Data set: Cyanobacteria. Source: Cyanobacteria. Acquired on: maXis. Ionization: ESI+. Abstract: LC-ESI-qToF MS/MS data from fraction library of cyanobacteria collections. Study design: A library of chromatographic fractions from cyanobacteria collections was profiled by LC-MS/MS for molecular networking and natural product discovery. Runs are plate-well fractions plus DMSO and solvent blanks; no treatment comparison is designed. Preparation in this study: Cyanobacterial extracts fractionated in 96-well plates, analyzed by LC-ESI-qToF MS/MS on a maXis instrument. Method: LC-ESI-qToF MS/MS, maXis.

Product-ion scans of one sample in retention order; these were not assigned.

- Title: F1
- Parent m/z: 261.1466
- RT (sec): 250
* 137.970,10%
* 138.031,8%
* 162.972,8%
* 180.947,9%
* 185.114,11%
* 186.132,10%
* 199.027,9%
* 201.152,10%
* 201.969,9%
* 202.044,11%
* 207.006,9%
* 209.059,9%
* 211.776,10%
* 216.924,8%
* 218.063,10%
* 219.103,22%
* 220.075,9%
* 220.103,12%
* 222.993,9%
* 228.174,9%
* 230.051,8%
* 235.019,8%
* 237.957,8%
* 241.953,9%
* 243.047,8%
* 259.030,8%
* 259.198,12%
* 261.146,100%
//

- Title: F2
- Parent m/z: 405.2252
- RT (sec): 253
* 166.098,7%
* 175.108,7%
* 205.082,11%
* 221.076,7%
* 226.949,7%
* 245.118,13%
* 247.091,7%
* 247.129,8%
* 247.188,7%
* 252.926,7%
* 259.152,7%
* 269.156,11%
* 289.166,10%
* 292.904,7%
* 307.937,8%
* 311.160,9%
* 319.184,10%
* 321.927,7%
* 327.162,11%
* 330.236,9%
* 347.180,18%
* 347.228,7%
* 359.184,15%
* 361.200,21%
* 364.908,8%
* 389.236,7%
* 403.205,15%
* 405.224,100%
//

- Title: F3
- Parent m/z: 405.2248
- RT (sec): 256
* 157.084,11%
* 173.054,8%
* 178.072,8%
* 184.915,9%
* 205.079,10%
* 215.040,9%
* 260.094,9%
* 277.136,9%
* 292.172,9%
* 293.139,8%
* 303.156,11%
* 303.947,9%
* 309.966,8%
* 319.152,14%
* 326.158,8%
* 329.178,12%
* 343.214,9%
* 348.166,9%
* 359.181,30%
* 360.188,11%
* 361.202,8%
* 365.189,12%
* 373.236,15%
* 385.188,8%
* 389.232,13%
* 392.240,8%
* 403.209,17%
* 405.222,100%
//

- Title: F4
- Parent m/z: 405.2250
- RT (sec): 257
* 121.025,6%
* 147.042,10%
* 171.119,5%
* 177.089,6%
* 195.151,7%
* 206.125,5%
* 236.216,5%
* 245.112,10%
* 247.131,5%
* 260.171,8%
* 277.148,7%
* 285.048,5%
* 293.153,6%
* 299.150,5%
* 301.008,5%
* 303.156,15%
* 319.192,6%
* 329.176,7%
* 330.175,5%
* 345.193,5%
* 347.175,6%
* 347.959,5%
* 359.180,17%
* 360.182,8%
* 387.208,7%
* 388.214,6%
* 403.204,26%
* 405.222,100%
//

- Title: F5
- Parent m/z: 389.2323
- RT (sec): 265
* 117.065,5%
* 134.982,5%
* 138.040,6%
* 145.097,5%
* 149.021,9%
* 175.108,5%
* 176.925,6%
* 193.121,6%
* 195.107,6%
* 198.788,6%
* 208.137,5%
* 249.060,6%
* 249.131,5%
* 259.127,8%
* 266.824,6%
* 273.157,5%
* 285.049,5%
* 285.156,5%
* 287.885,5%
* 304.181,5%
* 313.178,7%
* 315.206,6%
* 331.193,5%
* 333.200,5%
* 363.066,8%
* 374.245,6%
* 387.213,65%
* 389.230,100%
//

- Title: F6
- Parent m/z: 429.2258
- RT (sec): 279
* 171.075,6%
* 203.098,6%
* 226.948,7%
* 240.990,6%
* 252.166,7%
* 265.073,6%
* 281.135,8%
* 294.954,6%
* 315.196,9%
* 316.708,6%
* 320.927,7%
* 322.912,7%
* 324.169,6%
* 325.001,8%
* 335.096,8%
* 335.205,6%
* 348.902,6%
* 349.038,7%
* 349.132,7%
* 378.250,6%
* 380.857,6%
* 391.187,7%
* 391.246,6%
* 401.235,6%
* 405.138,6%
* 407.215,7%
* 427.205,10%
* 429.221,100%
//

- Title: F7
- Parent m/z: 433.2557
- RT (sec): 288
* 108.053,10%
* 138.038,10%
* 196.829,10%
* 198.965,12%
* 226.950,10%
* 231.139,10%
* 233.115,29%
* 247.132,17%
* 254.953,10%
* 289.871,10%
* 326.968,10%
* 327.912,12%
* 331.236,11%
* 331.791,10%
* 345.165,34%
* 347.178,15%
* 350.188,11%
* 352.815,13%
* 355.009,11%
* 355.984,10%
* 357.191,10%
* 357.358,10%
* 394.879,11%
* 405.168,11%
* 413.247,11%
* 428.178,15%
* 431.237,26%
* 433.256,100%
//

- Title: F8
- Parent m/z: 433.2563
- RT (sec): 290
* 118.979,8%
* 162.997,10%
* 169.085,9%
* 205.121,16%
* 218.161,9%
* 226.952,8%
* 233.118,15%
* 236.958,8%
* 251.158,8%
* 287.166,15%
* 290.061,9%
* 307.184,9%
* 329.908,10%
* 332.320,9%
* 340.945,10%
* 341.063,8%
* 345.162,25%
* 360.040,9%
* 364.856,8%
* 371.259,11%
* 385.207,9%
* 385.357,8%
* 391.210,10%
* 415.251,11%
* 428.174,11%
* 431.173,9%
* 431.238,32%
* 433.258,100%
//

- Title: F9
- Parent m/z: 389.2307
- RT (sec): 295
* 107.086,6%
* 111.103,6%
* 113.058,5%
* 151.106,5%
* 153.094,5%
* 163.116,7%
* 178.221,5%
* 201.087,5%
* 216.110,5%
* 220.947,5%
* 235.126,5%
* 251.115,5%
* 258.944,6%
* 263.149,5%
* 275.162,7%
* 287.129,5%
* 297.895,5%
* 301.175,6%
* 303.192,5%
* 314.016,5%
* 329.152,6%
* 345.176,5%
* 347.173,9%
* 349.096,6%
* 349.181,7%
* 386.315,5%
* 387.214,34%
* 389.229,100%
//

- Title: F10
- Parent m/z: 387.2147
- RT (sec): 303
* 134.084,1%
* 140.059,1%
* 150.100,1%
* 161.137,1%
* 176.079,1%
* 177.999,1%
* 180.076,1%
* 180.095,1%
* 190.959,1%
* 205.125,1%
* 218.890,1%
* 219.158,1%
* 226.098,1%
* 228.115,1%
* 245.842,1%
* 248.967,1%
* 285.267,1%
* 289.143,1%
* 291.044,1%
* 291.238,1%
* 301.915,1%
* 317.068,1%
* 330.168,1%
* 339.920,1%
* 341.165,1%
* 345.167,3%
* 370.217,1%
* 387.214,100%
//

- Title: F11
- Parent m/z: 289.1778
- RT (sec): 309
* 90.979,6%
* 107.052,7%
* 129.069,7%
* 171.029,7%
* 171.117,8%
* 183.999,10%
* 189.058,7%
* 197.153,6%
* 201.124,6%
* 205.013,9%
* 212.977,7%
* 214.016,7%
* 223.910,7%
* 229.071,7%
* 238.096,7%
* 243.131,6%
* 245.107,7%
* 248.135,6%
* 250.958,7%
* 257.930,7%
* 258.026,8%
* 259.143,9%
* 273.216,13%
* 277.949,7%
* 278.939,8%
* 287.159,28%
* 287.311,14%
* 289.177,100%
//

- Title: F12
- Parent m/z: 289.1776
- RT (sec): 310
* 61.895,4%
* 78.990,5%
* 107.033,6%
* 151.949,7%
* 153.888,5%
* 158.129,4%
* 169.087,6%
* 192.936,5%
* 199.083,4%
* 200.929,5%
* 202.906,5%
* 217.074,5%
* 228.925,6%
* 231.100,5%
* 241.087,7%
* 245.119,5%
* 246.941,5%
* 247.133,5%
* 248.894,5%
* 249.158,5%
* 258.854,6%
* 264.123,5%
* 270.917,5%
* 285.947,5%
* 287.119,8%
* 287.162,44%
* 287.318,5%
* 289.176,100%
//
